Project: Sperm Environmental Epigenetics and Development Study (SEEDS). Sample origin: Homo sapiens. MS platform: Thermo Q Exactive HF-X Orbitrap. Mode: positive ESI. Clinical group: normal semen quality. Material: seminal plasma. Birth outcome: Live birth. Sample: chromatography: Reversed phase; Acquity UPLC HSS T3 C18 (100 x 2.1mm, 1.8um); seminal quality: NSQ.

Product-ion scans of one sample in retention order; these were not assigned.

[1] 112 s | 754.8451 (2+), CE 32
110.0714:35 164.1185:9 209.1398:18 237.1346:10 253.0938:3 334.1522:3 605.3387:4 652.2588:3 702.3188:4 745.8433:4 746.3353:4 754.8481:100 857.4196:6 1272.5553:5

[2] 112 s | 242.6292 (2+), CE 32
60.0443:10 84.0809:11 86.0963:31 104.1071:100 110.0715:42 156.0764:16 173.1282:24 183.9120:16 196.0599:16 197.0993:9 225.0916:14 229.0037:7 248.1156:6 249.0966:6

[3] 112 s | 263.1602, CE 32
86.0964:76 132.1020:100 218.0648:1 219.0671:5

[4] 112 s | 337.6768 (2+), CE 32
72.0808:75 84.0444:81 84.0808:36 101.0710:20 102.0549:24 129.1022:75 130.0864:37 147.1129:57 181.0606:22 257.1604:30 258.1448:100 275.1715:24 355.1609:63 431.2608:21

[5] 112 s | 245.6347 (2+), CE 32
70.0653:17 86.0964:21 104.1068:26 112.0871:14 113.0346:100 116.0704:7 126.0531:18 140.1071:12 182.1184:9 186.0756:10 186.1126:13 200.1304:28 227.0661:22 228.1218:7

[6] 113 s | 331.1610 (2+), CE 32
72.0810:92 84.0812:26 88.0396:40 129.1023:100 169.0589:37 171.1497:31 199.1442:28 211.1038:81 218.0864:28 226.1181:25 240.1340:35 285.1638:24 303.1791:64 373.1754:37

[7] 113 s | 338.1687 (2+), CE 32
72.0808:76 84.0444:90 84.0807:37 101.0707:23 102.0552:24 129.1022:82 130.0862:38 147.1130:61 181.0603:22 257.1614:28 258.1447:100 275.1702:24 355.1607:69 431.2622:20

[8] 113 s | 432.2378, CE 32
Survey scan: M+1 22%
56.9651:4 140.0378:2 153.0222:4 170.0482:9 171.0327:6 188.0593:14 189.0438:5 206.0701:21 224.0801:4 284.1157:3 301.1436:57 302.1254:2 319.1539:100 337.1642:3

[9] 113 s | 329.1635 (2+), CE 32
72.0808:14 84.0445:14 84.0807:10 86.0962:6 129.1022:27 130.0868:8 147.1130:10 176.0308:8 176.0655:100 240.1347:9 258.1436:16 311.1067:4 337.1501:5 355.1597:9

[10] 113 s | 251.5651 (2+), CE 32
52.8671:4 53.7410:3 57.2888:4 72.0806:4 86.0959:5 120.0662:4 138.0158:5 155.0428:100 167.7793:3 216.0547:4 235.0690:4 346.4071:4 403.0786:4

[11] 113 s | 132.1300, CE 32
86.0964:100 87.1002:3

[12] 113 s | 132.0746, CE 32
86.0964:100

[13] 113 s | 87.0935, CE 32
54.0063:95 69.0704:51 70.0732:100

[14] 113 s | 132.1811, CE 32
86.0965:100 87.1002:3

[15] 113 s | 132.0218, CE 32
86.0965:100

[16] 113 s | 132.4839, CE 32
86.0965:100 87.1000:8

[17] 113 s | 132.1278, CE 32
86.0964:100 87.1004:2

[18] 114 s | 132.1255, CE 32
86.0964:100 87.1001:2

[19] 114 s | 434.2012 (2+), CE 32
84.0444:12 84.0810:24 110.0714:62 129.1024:61 239.1144:11 240.1367:14 257.1237:12 355.1629:8 360.6758:13 374.6716:11 383.6805:9 425.1967:19 425.6909:15 434.2020:100

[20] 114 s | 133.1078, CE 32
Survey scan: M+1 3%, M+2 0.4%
86.0964:26 87.1000:100 128.9975:1 130.0618:2 133.1061:4

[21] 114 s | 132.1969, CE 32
86.0964:100 87.1004:4

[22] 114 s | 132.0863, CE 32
86.0964:100

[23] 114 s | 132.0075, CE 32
86.0965:100

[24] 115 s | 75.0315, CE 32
55.9349:16 56.9426:39 56.9649:12 57.0335:100 57.0532:41 58.0294:21 58.0370:17 63.1601:12 72.9371:24

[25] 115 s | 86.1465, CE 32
53.0027:100 69.0699:66 81.9469:52

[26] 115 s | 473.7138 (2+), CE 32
84.0447:23 84.0812:18 88.0398:49 129.1025:56 133.0612:100 157.0968:18 176.0651:52 186.1256:23 227.0672:23 244.0902:54 261.1567:20 445.2453:45 456.1910:19 703.3359:45

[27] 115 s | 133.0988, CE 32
51.6384:1 86.0965:24 87.1001:100 103.7715:1

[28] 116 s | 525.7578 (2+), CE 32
84.0444:11 84.0808:5 101.0711:11 110.0715:19 129.1021:5 176.0648:10 227.0669:6 355.1234:4 431.2744:11 481.2317:4 482.1574:5 517.2473:7 525.7584:100 568.3257:8

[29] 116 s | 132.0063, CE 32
86.0965:100

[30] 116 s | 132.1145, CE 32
86.0965:100

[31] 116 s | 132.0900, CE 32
86.0965:100

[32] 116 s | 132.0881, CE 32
86.0965:100

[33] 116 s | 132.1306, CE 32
86.0964:100 87.1002:2

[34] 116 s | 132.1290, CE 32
86.0964:100 87.1003:3

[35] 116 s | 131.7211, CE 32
86.0964:100

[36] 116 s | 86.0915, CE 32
53.0025:94 69.0702:100

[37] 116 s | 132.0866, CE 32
86.0964:100

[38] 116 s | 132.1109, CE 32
86.0964:100

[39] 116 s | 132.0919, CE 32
86.0965:100

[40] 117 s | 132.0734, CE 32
86.0965:100

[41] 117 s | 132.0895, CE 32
86.0964:100

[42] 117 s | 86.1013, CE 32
53.0023:100 69.0696:94

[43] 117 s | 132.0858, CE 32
86.0965:100

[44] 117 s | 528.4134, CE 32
63.0550:13 176.0665:100 397.9633:21 460.2311:21

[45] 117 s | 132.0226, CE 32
86.0965:100

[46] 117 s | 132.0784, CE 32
86.0964:100 87.1000:1

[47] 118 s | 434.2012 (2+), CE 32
84.0445:12 84.0808:23 110.0714:64 129.1024:62 239.1130:12 240.1357:16 257.1241:13 355.1613:9 360.6747:14 374.6715:10 383.6785:10 425.1955:20 425.6914:15 434.2014:100

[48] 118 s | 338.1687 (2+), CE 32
72.0809:80 84.0445:95 84.0809:39 101.0710:22 102.0552:27 129.1024:77 130.0864:44 147.1128:67 240.1343:20 257.1602:28 258.1450:100 275.1722:27 355.1609:69 431.2618:22

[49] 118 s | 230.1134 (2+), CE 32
70.0653:13 82.0652:28 84.0445:50 86.0965:19 110.0598:100 116.0703:20 128.0706:27 156.5870:71 165.5922:22 175.1190:48 196.0603:24 212.0999:14 286.1500:39 304.1613:28

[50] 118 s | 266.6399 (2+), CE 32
70.0653:26 72.0808:35 84.0445:76 102.0552:40 112.0877:20 115.0859:9 130.0497:19 135.0159:22 157.1074:10 183.1129:100 184.1129:14 286.1508:49 304.1616:34 367.2069:48

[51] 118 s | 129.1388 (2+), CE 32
55.0546:4 56.0497:3 57.0336:3 58.0653:10 68.9975:9 72.0805:5 82.0652:5 83.0489:4 83.0692:19 84.0445:100 84.0808:70 111.0439:3 112.1122:99 129.1387:69

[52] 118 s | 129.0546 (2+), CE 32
56.0499:4 57.0337:4 58.0653:9 68.9972:12 72.0806:6 82.0652:6 83.0491:5 83.0586:4 83.0691:20 84.0445:76 84.0809:54 101.0596:4 111.0442:3 112.1122:100

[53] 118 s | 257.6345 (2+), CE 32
84.0446:39 86.0964:71 102.0550:20 104.1071:100 117.0549:20 129.1025:18 144.0653:18 158.1177:86 183.1131:45 210.1125:24 212.1278:91 230.1389:33 286.1519:23 367.2108:22

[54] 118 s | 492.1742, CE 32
176.0658:100 339.0979:4 492.1742:22

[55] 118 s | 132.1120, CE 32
86.0965:100 87.1001:2

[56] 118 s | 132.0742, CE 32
86.0965:100

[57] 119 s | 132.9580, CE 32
86.0964:35 87.1002:100 87.9939:2

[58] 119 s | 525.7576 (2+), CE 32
84.0443:11 84.0809:4 101.0708:11 110.0714:19 129.0665:4 129.1020:7 227.0672:5 355.1242:5 431.2716:12 481.2334:4 490.2395:4 517.2477:6 525.7577:100 568.3276:9

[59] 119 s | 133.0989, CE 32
86.0964:25 87.1002:100 92.9679:1

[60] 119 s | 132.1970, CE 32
85.5693:1 86.0965:100 87.0999:4

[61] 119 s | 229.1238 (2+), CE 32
56.0498:37 70.0650:22 74.0601:74 84.0446:44 86.0961:18 110.0717:73 142.0863:100 166.0618:38 225.0973:22 230.9990:23 234.1235:21 243.1089:43 251.1510:52 356.1884:21

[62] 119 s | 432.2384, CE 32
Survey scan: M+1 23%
56.9652:3 140.0384:2 153.0220:4 170.0488:8 171.0331:8 188.0592:13 189.0426:4 206.0700:20 224.0811:4 284.1183:3 301.1430:62 302.1297:2 319.1538:100 337.1598:3

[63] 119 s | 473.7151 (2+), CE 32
70.0655:18 88.0394:52 129.1021:78 133.0608:100 176.0666:18 186.1246:20 227.0632:27 244.0927:59 261.1551:17 445.2406:38 456.1969:26 473.7137:19 532.2780:17 703.3434:57

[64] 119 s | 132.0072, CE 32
51.6509:1 86.0964:100

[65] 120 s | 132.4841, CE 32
86.0964:100 87.0999:5 90.1980:1 109.4958:1

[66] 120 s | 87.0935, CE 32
53.0028:19 54.0061:26 69.0699:100 70.0733:36

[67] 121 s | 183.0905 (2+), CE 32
58.9953:13 85.0285:15 86.9899:17 120.0526:14 123.0434:9 124.0472:25 136.0760:13 137.0791:100 148.0474:19 160.0873:9 162.1125:12 166.0581:63 185.0812:7 244.1548:27

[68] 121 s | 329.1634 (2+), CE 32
72.0809:86 84.0443:94 84.0808:52 101.0710:28 129.1025:93 130.0506:48 130.0860:54 147.0771:67 147.1136:59 176.0657:43 257.1606:26 258.1447:100 337.1514:28 355.1612:61

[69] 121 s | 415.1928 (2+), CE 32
70.0652:5 84.0440:4 102.0546:3 110.0720:5 112.0861:4 115.0861:3 148.0602:4 181.0977:3 209.0916:6 226.1190:2 251.1131:3 268.1402:7 286.1509:31 415.1929:100

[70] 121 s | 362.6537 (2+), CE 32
84.0445:31 84.0806:8 86.0965:25 102.0546:6 110.0714:52 132.1021:57 156.0765:25 167.0817:5 213.0874:5 241.0810:6 242.6171:5 339.6461:12 353.6484:9 362.6537:100

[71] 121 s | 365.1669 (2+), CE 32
60.0810:11 70.0652:25 83.0496:13 84.0805:8 85.0285:90 87.0555:11 88.0393:7 116.0705:16 130.0857:10 144.1023:14 148.0435:4 185.0810:100 278.1443:5 501.2463:5

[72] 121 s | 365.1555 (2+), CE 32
60.0809:11 70.0653:24 83.0493:11 84.0445:5 84.0814:8 85.0285:93 87.0554:8 88.0395:6 116.0707:16 130.0865:7 144.1022:15 185.0812:100 278.1446:5 501.2424:5

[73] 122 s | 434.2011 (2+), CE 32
84.0444:13 84.0809:22 110.0715:61 129.1023:60 239.1153:13 240.1360:18 257.1243:12 355.1652:8 360.6757:13 374.6712:9 383.6768:9 425.1968:15 425.6938:15 434.2017:100

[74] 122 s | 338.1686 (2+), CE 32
72.0809:74 84.0445:91 84.0809:44 101.0712:22 102.0553:24 129.1024:82 130.0862:41 147.1133:61 181.0603:19 227.0670:18 257.1596:25 258.1449:100 275.1711:22 355.1614:63

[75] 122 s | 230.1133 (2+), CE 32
70.0651:16 74.0598:14 82.0653:27 84.0445:61 110.0596:100 116.0708:18 120.0654:18 128.0712:26 156.5871:81 165.5924:20 175.1191:54 212.1014:16 286.1513:37 304.1622:28

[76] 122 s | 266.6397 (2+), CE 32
70.0652:26 72.0808:37 84.0444:66 102.0552:37 112.0868:19 130.0499:18 157.1087:14 175.1201:10 183.1130:100 184.1119:15 286.1509:50 287.1450:9 304.1613:35 367.2096:47

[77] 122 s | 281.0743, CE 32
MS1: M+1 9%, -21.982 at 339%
73.0467:12 91.0568:4 152.0327:7 158.9742:2 176.9841:4 213.9221:3 225.0414:2 230.8674:2 233.0115:2 248.9887:4 265.0197:19 266.9341:2 266.9981:24 281.0720:100

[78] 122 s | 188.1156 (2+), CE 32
56.9650:21 74.9755:13 84.0808:40 86.0961:13 86.9754:22 88.0393:23 130.0863:60 141.1023:28 143.0015:26 147.1124:46 161.0122:57 166.0861:18 179.0228:100 197.0326:15

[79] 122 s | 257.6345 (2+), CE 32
70.0651:35 72.0809:43 84.0444:80 86.0964:41 102.0551:33 104.1069:48 129.1022:31 158.1173:55 183.1130:100 212.1281:60 230.1389:24 286.1506:49 304.1603:28 367.2085:43

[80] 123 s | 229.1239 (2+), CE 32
56.0498:45 58.0653:18 74.0601:100 84.0443:55 110.0716:95 142.0866:31 166.0614:46 225.0991:34 234.1238:24 243.1087:52 249.1348:24 251.1498:73 338.1822:20 356.1912:40

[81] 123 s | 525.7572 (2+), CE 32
84.0444:10 84.0807:4 101.0711:10 110.0714:17 129.1022:6 221.1040:4 227.0657:5 355.1252:5 431.2715:12 481.2357:5 516.7581:4 517.2469:7 525.7580:100 568.3334:8

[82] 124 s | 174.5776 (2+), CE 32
58.9953:30 60.0560:27 70.0651:35 84.9599:47 85.0286:48 86.9901:24 100.9912:44 116.0705:46 128.1071:100 146.9961:27 160.0139:30 161.0104:25 162.1123:31 165.0074:37

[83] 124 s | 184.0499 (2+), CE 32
81.0337:23 84.0445:100 85.0286:15 86.9904:14 136.0763:22 138.0827:27 140.0030:18 158.0140:19 160.5901:14 167.0603:31 201.9240:19 203.0338:37 239.0350:13 245.1578:22

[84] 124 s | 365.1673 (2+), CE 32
60.0810:9 70.0653:40 83.0490:12 84.0445:6 84.0812:9 85.0285:96 87.0555:14 88.0393:13 116.0708:24 130.0866:9 144.1025:17 185.0810:100 348.1392:5 501.2351:7

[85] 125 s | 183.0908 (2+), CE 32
58.9952:13 72.0810:13 84.0445:15 85.0285:17 86.9899:17 120.0523:14 123.0445:9 124.0476:26 136.0757:14 137.0792:100 148.0478:18 162.1131:9 166.0582:67 244.1549:25

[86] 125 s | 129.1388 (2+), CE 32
57.0337:3 58.0652:7 68.9972:13 72.0807:4 82.0652:4 83.0590:3 83.0694:11 84.0445:100 84.0809:54 100.9382:3 101.0595:3 112.1122:75 129.1387:54 147.9578:3

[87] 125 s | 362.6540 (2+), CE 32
84.0445:34 84.0808:8 102.0549:7 110.0715:57 112.0868:5 132.1025:6 156.0772:24 195.0777:9 242.6178:7 330.6464:5 339.6512:19 340.1501:6 353.6509:11 362.6545:100

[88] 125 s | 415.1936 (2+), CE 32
70.0652:5 74.0598:3 84.0445:9 102.0550:3 110.0714:13 112.0873:3 115.0864:3 148.0605:5 181.0961:4 209.0925:8 251.1096:4 268.1396:6 286.1512:31 415.1931:100

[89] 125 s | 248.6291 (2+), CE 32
70.0653:31 72.0809:50 84.0444:70 85.0282:13 112.0875:18 130.0496:20 157.1086:31 183.1132:100 203.0503:30 227.1037:11 230.1396:32 234.9523:16 286.1508:69 385.2188:13

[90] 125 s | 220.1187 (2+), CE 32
56.0498:43 84.0445:59 85.0285:100 86.0312:40 87.0330:51 110.0715:78 161.0709:41 166.0616:27 201.9572:16 225.0986:16 234.1248:16 243.1101:28 249.1367:26 251.1507:30

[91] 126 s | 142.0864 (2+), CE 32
69.0339:11 80.1207:10 82.0656:22 84.7659:9 86.0599:26 92.4357:9 96.0442:19 96.0805:24 98.9592:19 110.0715:13 114.0916:18 125.0234:25 128.9857:12 142.0864:100
